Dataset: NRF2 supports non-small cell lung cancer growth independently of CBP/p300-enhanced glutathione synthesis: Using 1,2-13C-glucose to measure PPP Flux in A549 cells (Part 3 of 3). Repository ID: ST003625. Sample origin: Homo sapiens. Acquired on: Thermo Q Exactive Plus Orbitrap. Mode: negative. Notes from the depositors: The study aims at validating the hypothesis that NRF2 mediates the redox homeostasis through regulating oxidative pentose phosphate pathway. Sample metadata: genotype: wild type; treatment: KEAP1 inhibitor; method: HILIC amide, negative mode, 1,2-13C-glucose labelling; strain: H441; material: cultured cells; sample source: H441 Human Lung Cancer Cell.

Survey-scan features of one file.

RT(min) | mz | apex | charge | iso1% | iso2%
2.16 | 158.938 | 9.8e5 | - | - | -
2.16 | 467.161 | 5.9e5 | - | - | -
2.16 | 95.983 | 4.3e5 | - | - | -
2.16 | 96.984 | 3.2e5 | - | - | -
2.16 | 350.867 | 7.2e5 | - | - | -
2.16 | 249.099 | 4.5e5 | - | - | -
2.17 | 136.891 | 3.7e6 | - | - | -
2.17 | 137.891 | 5.0e5 | - | - | -
2.17 | 138.859 | 4.4e5 | - | - | -
2.17 | 248.963 | 4.2e5 | - | - | -
2.17 | 136.862 | 2.8e6 | - | - | -
2.17 | 135.894 | 1.3e6 | - | - | -
2.17 | 201.026 | 6.1e5 | - | - | -
2.17 | 172.020 | 3.2e5 | - | - | -
2.17 | 115.014 | 6.9e5 | - | - | -
2.18 | 158.020 | 6.3e5 | - | - | -
2.19 | 170.023 | 7.7e5 | - | - | -
2.19 | 156.040 | 4.5e5 | - | - | -
2.19 | 187.035 | 3.7e5 | - | - | -
2.20 | 114.935 | 1.6e6 | - | - | -
2.21 | 61.987 | 1.7e6 | - | - | -
2.21 | 127.896 | 9.4e5 | - | - | -
2.21 | 145.024 | 7.5e5 | - | - | -
2.21 | 314.173 | 3.5e5 | - | - | -
2.21 | 125.035 | 5.6e5 | - | - | -
2.21 | 207.029 | 4.7e5 | - | - | -
2.21 | 248.846 | 3.4e5 | - | - | -
2.22 | 229.119 | 4.4e5 | - | - | -
2.23 | 255.135 | 5.7e5 | - | - | -
2.23 | 114.935 | 1.3e6 | - | - | -
2.24 | 179.022 | 1.2e6 | - | - | -
2.24 | 127.896 | 9.0e5 | - | - | -
2.24 | 181.019 | 4.0e5 | - | - | -
2.24 | 259.059 | 6.0e5 | - | - | -
2.24 | 285.076 | 5.5e5 | - | - | -
2.24 | 188.092 | 3.4e5 | - | - | -
2.26 | 114.935 | 1.1e6 | - | - | -
2.26 | 150.055 | 1.1e6 | - | - | -
2.26 | 249.100 | 5.6e5 | - | - | -
2.27 | 234.065 | 4.7e5 | - | - | -
2.28 | 135.030 | 7.5e5 | - | - | -
2.29 | 96.921 | 1.4e6 | - | - | -
2.29 | 95.983 | 3.8e5 | - | - | -
2.30 | 243.062 | 7.6e5 | - | - | -
2.30 | 114.935 | 8.4e5 | - | - | -
2.30 | 245.034 | 7.9e5 | - | - | -
2.31 | 252.069 | 3.6e5 | - | - | -
2.32 | 110.035 | 5.6e5 | - | - | -
2.32 | 266.998 | 3.8e5 | - | - | -
2.32 | 164.983 | 3.8e5 | - | - | -
2.32 | 61.987 | 1.7e6 | - | - | -
2.32 | 134.046 | 1.6e6 | - | - | -
2.32 | 242.961 | 5.7e5 | - | - | -
2.32 | 241.965 | 4.2e5 | - | - | -
2.33 | 343.224 | 5.1e5 | 1 | 22 | -
2.34 | 207.029 | 2.0e6 | 1 | 12 | -
2.34 | 163.039 | 7.2e5 | - | - | -
2.34 | 172.097 | 3.7e5 | - | - | -
2.34 | 148.027 | 7.0e5 | - | - | -
2.35 | 250.072 | 8.7e5 | - | - | -
2.35 | 196.072 | 4.6e5 | - | - | -
2.35 | 84.950 | 3.8e5 | - | - | -
2.35 | 123.901 | 4.2e6 | - | - | -
2.35 | 303.013 | 9.9e5 | - | - | -
2.35 | 248.987 | 4.9e5 | - | - | -
2.36 | 302.066 | 1.7e6 | - | - | -
2.36 | 249.977 | 1.5e6 | - | - | -
2.36 | 96.921 | 1.4e6 | - | - | -
2.36 | 187.060 | 6.2e5 | - | - | -
2.36 | 275.036 | 4.2e5 | - | - | -
2.36 | 112.050 | 1.5e6 | - | - | -
2.37 | 304.063 | 5.1e5 | - | - | -
2.37 | 250.060 | 8.9e5 | - | - | -
2.37 | 176.961 | 4.1e5 | - | - | -
2.38 | 186.025 | 5.9e5 | - | - | -
2.38 | 278.938 | 6.6e5 | - | - | -
2.38 | 242.983 | 2.8e6 | - | - | -
2.38 | 193.997 | 5.9e5 | - | - | -
2.38 | 114.935 | 5.5e5 | - | - | -
2.38 | 324.086 | 3.3e5 | - | - | -
2.39 | 190.054 | 2.5e6 | - | - | -
2.39 | 114.030 | 3.9e5 | - | - | -
2.39 | 115.014 | 4.1e6 | 1 | 4 | -
2.39 | 278.975 | 5.9e5 | - | - | -
2.39 | 192.060 | 5.7e5 | - | - | -
2.39 | 183.015 | 3.5e5 | - | - | -
2.40 | 276.978 | 1.2e6 | - | - | -
2.40 | 305.010 | 3.9e5 | - | - | -
2.40 | 254.023 | 1.0e6 | - | - | -
2.40 | 275.982 | 3.7e5 | - | - | -
2.41 | 61.987 | 1.8e6 | - | - | -
2.41 | 357.835 | 7.1e5 | - | - | -
2.41 | 355.838 | 7.0e5 | - | - | -
2.42 | 281.055 | 5.5e5 | - | - | -
2.42 | 231.044 | 3.3e5 | - | - | -
2.42 | 123.901 | 3.2e6 | - | - | -
2.42 | 249.970 | 5.5e5 | - | - | -
2.43 | 134.046 | 1.3e6 | - | - | -
2.43 | 253.942 | 5.2e5 | - | - | -
2.43 | 277.942 | 3.7e5 | - | - | -
2.44 | 208.934 | 1.2e6 | - | - | -
2.44 | 185.056 | 3.8e5 | - | - | -
2.44 | 210.931 | 5.3e5 | - | - | -
2.44 | 302.928 | 4.3e5 | - | - | -
2.44 | 249.100 | 3.4e5 | - | - | -
2.46 | 134.046 | 1.1e6 | - | - | -
2.46 | 251.945 | 7.0e5 | - | - | -
2.46 | 114.935 | 3.9e5 | - | - | -
2.47 | 162.041 | 1.8e6 | - | - | -
2.47 | 234.931 | 8.1e5 | - | - | -
2.47 | 356.916 | 3.9e5 | - | - | -
2.47 | 123.901 | 2.6e6 | - | - | -
2.48 | 61.987 | 1.6e6 | - | - | -
2.48 | 254.939 | 1.1e6 | - | - | -
2.48 | 332.916 | 6.7e5 | - | - | -
2.49 | 194.040 | 1.1e6 | - | - | -
2.49 | 199.953 | 7.2e5 | - | - | -
2.50 | 61.987 | 1.7e6 | - | - | -
2.50 | 192.033 | 2.2e6 | - | - | -
2.50 | 245.043 | 3.2e5 | - | - | -
2.51 | 173.045 | 1.3e6 | - | - | -
2.51 | 114.055 | 4.7e5 | - | - | -
2.52 | 330.919 | 1.5e6 | 1 | 30 | -
2.52 | 312.909 | 8.8e5 | - | - | -
2.52 | 212.033 | 5.8e5 | - | - | -
2.52 | 248.984 | 4.6e5 | - | - | -
2.52 | 314.905 | 3.9e5 | - | - | -
2.52 | 114.935 | 3.2e5 | - | - | -
2.52 | 380.906 | 3.2e5 | - | - | -
2.52 | 117.018 | 3.2e5 | - | - | -
2.53 | 252.941 | 2.6e6 | - | - | -
2.53 | 61.987 | 1.6e6 | - | - | -
2.54 | 60.016 | 4.8e6 | 1 | 2 | 2
2.54 | 172.097 | 7.8e5 | 1 | 11 | -
2.54 | 329.923 | 4.3e5 | - | - | -
2.54 | 123.901 | 2.5e6 | - | - | -
2.56 | 96.921 | 1.4e6 | - | - | -
2.56 | 123.901 | 2.3e6 | - | - | -
2.57 | 197.957 | 1.6e6 | - | - | -
2.57 | 248.845 | 3.3e5 | - | - | -
2.58 | 60.016 | 4.5e6 | - | - | -
2.58 | 222.990 | 3.9e5 | - | - | -
2.58 | 257.925 | 4.3e5 | - | - | -
2.59 | 112.014 | 1.0e6 | - | - | -
2.59 | 134.046 | 1.0e6 | - | - | -
2.59 | 276.932 | 6.6e5 | - | - | -
2.59 | 200.950 | 4.8e5 | - | - | -
2.59 | 124.990 | 1.0e6 | - | - | -
2.60 | 137.986 | 4.6e5 | - | - | -
2.61 | 193.013 | 1.2e6 | - | - | -
2.61 | 61.987 | 1.6e6 | - | - | -
2.62 | 60.016 | 4.2e6 | - | - | -
2.62 | 114.030 | 3.0e6 | 1 | 4 | -
2.62 | 122.975 | 5.5e5 | - | - | -
2.62 | 248.846 | 3.5e5 | - | - | -
2.63 | 123.901 | 2.1e6 | - | - | -
2.63 | 97.003 | 1.7e6 | - | - | -
2.63 | 158.033 | 3.3e5 | - | - | -
2.64 | 328.998 | 4.1e5 | - | - | -
2.64 | 60.016 | 4.5e6 | - | - | -
2.64 | 163.006 | 6.5e5 | - | - | -
2.65 | 224.028 | 1.5e6 | - | - | -
2.65 | 207.013 | 1.0e6 | 1 | 6 | -
2.65 | 150.041 | 1.0e6 | 1 | 8 | -
2.65 | 195.810 | 4.2e5 | - | - | -
2.65 | 96.921 | 1.5e6 | - | - | -
2.65 | 173.020 | 6.5e5 | - | - | -
2.65 | 197.807 | 5.3e5 | - | - | -
2.65 | 195.010 | 4.3e5 | - | - | -
2.65 | 61.987 | 1.8e6 | - | - | -
2.65 | 172.036 | 3.4e5 | - | - | -
2.66 | 61.017 | 1.6e6 | - | - | -
2.66 | 251.094 | 4.3e5 | - | - | -
2.66 | 215.023 | 1.6e6 | - | - | -
2.66 | 134.046 | 1.1e6 | - | - | -
2.66 | 125.899 | 6.3e5 | - | - | -
2.66 | 213.017 | 5.7e5 | - | - | -
2.67 | 61.017 | 1.8e6 | - | - | -
2.67 | 217.020 | 5.8e5 | - | - | -
2.67 | 147.046 | 4.7e5 | - | - | -
2.67 | 158.033 | 4.0e5 | - | - | -
2.69 | 60.016 | 3.9e6 | - | - | -
2.71 | 96.968 | 1.8e6 | - | - | -
2.71 | 471.943 | 3.1e5 | - | - | -
2.72 | 96.921 | 1.5e6 | - | - | -
2.72 | 248.846 | 3.2e5 | - | - | -
2.74 | 134.046 | 1.2e6 | - | - | -
2.74 | 61.987 | 1.8e6 | - | - | -
2.74 | 125.899 | 6.3e5 | - | - | -
2.77 | 125.899 | 6.0e5 | - | - | -
2.77 | 298.070 | 5.7e5 | 1 | 18 | 51
2.77 | 96.921 | 1.7e6 | - | - | -
2.78 | 61.987 | 1.8e6 | - | - | -
2.78 | 258.921 | 1.5e6 | - | - | -
2.78 | 61.017 | 1.6e6 | - | - | -
2.79 | 128.034 | 1.7e6 | - | - | -
2.79 | 201.076 | 4.3e5 | - | - | -
2.79 | 257.939 | 1.8e6 | - | - | -
2.79 | 259.936 | 6.2e5 | - | - | -
2.80 | 134.046 | 1.2e6 | - | - | -
